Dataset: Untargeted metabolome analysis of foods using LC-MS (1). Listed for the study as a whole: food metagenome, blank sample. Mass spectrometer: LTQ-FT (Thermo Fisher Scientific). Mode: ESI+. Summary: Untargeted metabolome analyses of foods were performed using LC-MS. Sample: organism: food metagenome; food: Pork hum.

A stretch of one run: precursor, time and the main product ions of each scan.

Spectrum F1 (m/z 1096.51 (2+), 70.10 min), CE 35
1962.5172  100; 1954.3656  69; 1953.4568  49; 1972.5945  45; 1956.4441  41; 1960.0182  39; 1986.3318  28; 1970.2092  28; 1911.9880  17; 1913.5472  17; 1939.4999  16; 1880.2233  15; 1984.2932  12; 1966.9957  10; 1991.6403  9; 1926.4851  9; 1933.9828  8; 1988.6986  7

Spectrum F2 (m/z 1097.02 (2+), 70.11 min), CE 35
1999.6896  100; 1992.9402  67; 1998.7341  64; 1963.5911  46; 1929.6007  41; 1931.2844  26; 1983.8024  25; 1890.9464  19; 1916.6617  15; 1970.4896  14; 1888.5486  12; 1945.8850  12; 1958.7115  11; 1918.9821  9; 1949.0392  9; 1936.3914  7; 1795.8307  7; 1996.8729  6

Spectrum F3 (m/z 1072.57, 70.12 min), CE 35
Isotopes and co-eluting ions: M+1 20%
428.7062  100; 822.9886  97

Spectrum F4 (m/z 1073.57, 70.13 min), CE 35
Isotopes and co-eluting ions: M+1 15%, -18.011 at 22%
825.3928  100; 1015.9785  75; 1038.4917  63; 1021.0197  27; 832.4841  15; 375.4608  14; 398.4154  9

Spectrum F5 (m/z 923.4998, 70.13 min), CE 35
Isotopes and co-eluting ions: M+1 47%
309.9788  100; 567.8790  88; 383.3458  63; 782.8998  56; 581.4850  40; 442.3085  40; 726.3921  26; 586.3679  11

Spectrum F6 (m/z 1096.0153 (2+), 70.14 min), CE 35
1991.6842  100; 1998.3448  34; 1890.1355  30; 1963.7825  17; 1983.3805  16; 1953.8468  12; 1944.2361  9; 1999.1620  9; 1976.9694  7; 1953.0148  5; 1987.9591  4; 1966.9690  4

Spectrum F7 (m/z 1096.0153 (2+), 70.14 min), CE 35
1980.0043  100; 1906.4974  86; 1981.3230  45; 1992.6354  38; 1871.2146  38; 1932.3597  37; 1994.3972  36; 1957.7328  30; 1765.0829  30; 1912.8708  30; 1986.9501  29; 1975.7498  24; 1982.3309  22; 1999.2448  19; 1915.9323  19; 1985.7736  18; 1904.7742  16; 1765.8088  16

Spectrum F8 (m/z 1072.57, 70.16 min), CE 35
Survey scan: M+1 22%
1032.5376  100; 791.3629  22; 880.6420  19

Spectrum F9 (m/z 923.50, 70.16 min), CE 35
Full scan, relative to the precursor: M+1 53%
725.4739  100; 581.1717  96; 686.2719  60; 585.1890  39; 863.4306  39; 630.2572  35; 444.2324  32; 599.4207  31; 782.6523  26; 617.2859  15

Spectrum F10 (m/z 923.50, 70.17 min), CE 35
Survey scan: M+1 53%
424.3732  100; 568.0319  60; 612.0708  58; 567.3773  39

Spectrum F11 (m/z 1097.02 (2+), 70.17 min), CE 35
1953.1837  100; 1903.8671  96; 1962.2927  60; 1988.4031  41; 1916.6698  40; 1924.6090  32; 1909.0121  29; 1942.0105  28; 1893.2733  24; 1990.7947  23; 1993.8777  21; 1906.6107  19; 1985.9928  15; 1852.6628  15; 1958.3903  14; 1992.7377  11; 1983.3147  11; 1933.5756  9

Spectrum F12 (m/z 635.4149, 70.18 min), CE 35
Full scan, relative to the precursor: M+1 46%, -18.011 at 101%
554.5952  100; 614.3401  57; 616.9840  32; 547.6365  30; 558.4959  26; 599.5393  19; 199.1413  19; 269.0709  14; 437.0910  12; 509.2761  8; 473.2196  7; 403.2967  6
